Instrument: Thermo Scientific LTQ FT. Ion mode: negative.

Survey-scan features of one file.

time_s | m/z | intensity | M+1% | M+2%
535 | 362.051 | 2.5e4 | - | -
535 | 378.098 | 5.6e3 | - | -
542 | 529.071 | 2.8e4 | - | -
542 | 611.144 | 2.7e4 | - | -
542 | 877.210 | 2.4e4 | - | -
542 | 538.082 | 1.8e4 | - | -
542 | 746.105 | 1.5e4 | - | -
543 | 568.093 | 9.6e3 | - | -
545 | 812.158 | 2.7e4 | - | -
545 | 627.985 | 2.3e4 | - | -
545 | 1004.185 | 1.6e4 | - | -
545 | 880.148 | 1.5e4 | - | -
547 | 805.055 | 3.0e4 | - | -
547 | 444.969 | 1.4e4 | - | -
547 | 635.988 | 1.4e4 | - | -
547 | 435.958 | 1.2e4 | - | -
547 | 821.020 | 8.9e3 | - | -
548 | 827.036 | 2.5e4 | 31 | 12
548 | 629.158 | 2.3e4 | 24 | -
548 | 1021.350 | 2.2e4 | 42 | -
548 | 628.993 | 1.6e4 | - | -
548 | 1019.065 | 1.3e4 | - | -
548 | 481.024 | 1.0e4 | - | -
548 | 865.070 | 7.8e3 | - | -
548 | 443.961 | 5.7e3 | - | -
548 | 658.978 | 5.1e3 | - | -
550 | 635.013 | 3.7e4 | 21 | -
550 | 805.418 | 1.1e4 | - | -
550 | 849.022 | 9.4e3 | - | -
550 | 397.063 | 7.4e3 | - | -
550 | 833.049 | 7.0e3 | - | -
550 | 695.035 | 5.9e3 | - | -
550 | 483.136 | 5.8e3 | - | -
552 | 275.077 | 2.0e4 | - | -
552 | 627.035 | 1.9e4 | - | -
552 | 427.011 | 1.6e4 | - | -
552 | 442.985 | 1.1e4 | - | -
552 | 643.174 | 6.1e3 | - | -
552 | 503.005 | 4.7e3 | - | -
554 | 611.073 | 2.5e4 | 20 | 10
554 | 633.055 | 1.7e4 | 26 | -
554 | 649.030 | 1.4e4 | 20 | -
554 | 481.121 | 1.3e4 | - | -
554 | 393.104 | 5.6e3 | - | -
554 | 495.048 | 5.2e3 | - | -
554 | 735.126 | 5.2e3 | - | -
555 | 435.019 | 3.2e4 | 17 | 6
555 | 535.131 | 1.9e4 | 22 | -
555 | 521.116 | 1.7e4 | 19 | -
555 | 641.051 | 1.3e4 | 27 | -
555 | 329.088 | 9.9e3 | - | -
555 | 173.009 | 5.5e3 | - | -
555 | 449.974 | 5.5e3 | 33 | -
555 | 331.029 | 5.2e3 | - | -
557 | 647.070 | 2.1e4 | 21 | -
557 | 625.088 | 1.3e4 | 25 | 15
557 | 663.046 | 1.3e4 | 20 | -
557 | 345.044 | 1.1e4 | - | -
557 | 441.027 | 8.2e3 | - | -
558 | 613.163 | 2.6e4 | 25 | -
558 | 453.125 | 1.6e4 | 18 | -
558 | 457.000 | 5.1e3 | - | -
562 | 554.146 | 1.0e4 | 21 | -
562 | 645.180 | 6.2e3 | - | -
563 | 206.039 | 8.2e3 | - | -
563 | 485.152 | 6.5e3 | - | -
563 | 473.000 | 4.9e3 | - | -
567 | 505.121 | 1.1e4 | 21 | -
567 | 489.112 | 7.6e3 | - | -
567 | 288.997 | 6.4e3 | - | -
567 | 279.109 | 5.1e3 | - | -
567 | 283.069 | 5.1e3 | - | -
569 | 411.078 | 4.3e4 | 15 | 3
569 | 677.061 | 1.6e4 | 22 | 10
569 | 273.023 | 1.5e4 | 10 | -
569 | 655.067 | 1.5e4 | 26 | 9
569 | 819.434 | 1.4e4 | 45 | -
569 | 1035.367 | 1.2e4 | 46 | -
569 | 639.104 | 9.4e3 | 25 | -
569 | 563.132 | 6.4e3 | - | -
570 | 449.034 | 4.5e4 | 14 | 7
570 | 661.086 | 2.4e4 | 23 | -
570 | 455.042 | 1.1e4 | - | -
570 | 514.088 | 6.9e3 | 22 | -
570 | 883.099 | 6.4e3 | 31 | -
570 | 463.990 | 5.3e3 | 34 | -
572 | 609.168 | 7.5e3 | - | -
572 | 448.984 | 6.5e3 | - | -
572 | 471.016 | 5.7e3 | - | -
576 | 464.098 | 2.3e4 | 17 | -
576 | 692.124 | 5.0e3 | - | -
578 | 375.055 | 1.2e4 | - | -
580 | 491.141 | 2.9e4 | 21 | -
580 | 540.187 | 7.7e3 | - | -
580 | 308.045 | 5.5e3 | - | -
582 | 433.136 | 9.7e3 | 27 | -
582 | 505.068 | 7.3e3 | 22 | 59
582 | 399.091 | 5.7e3 | - | -
582 | 634.209 | 5.2e3 | - | -
584 | 583.189 | 1.5e4 | 22 | -
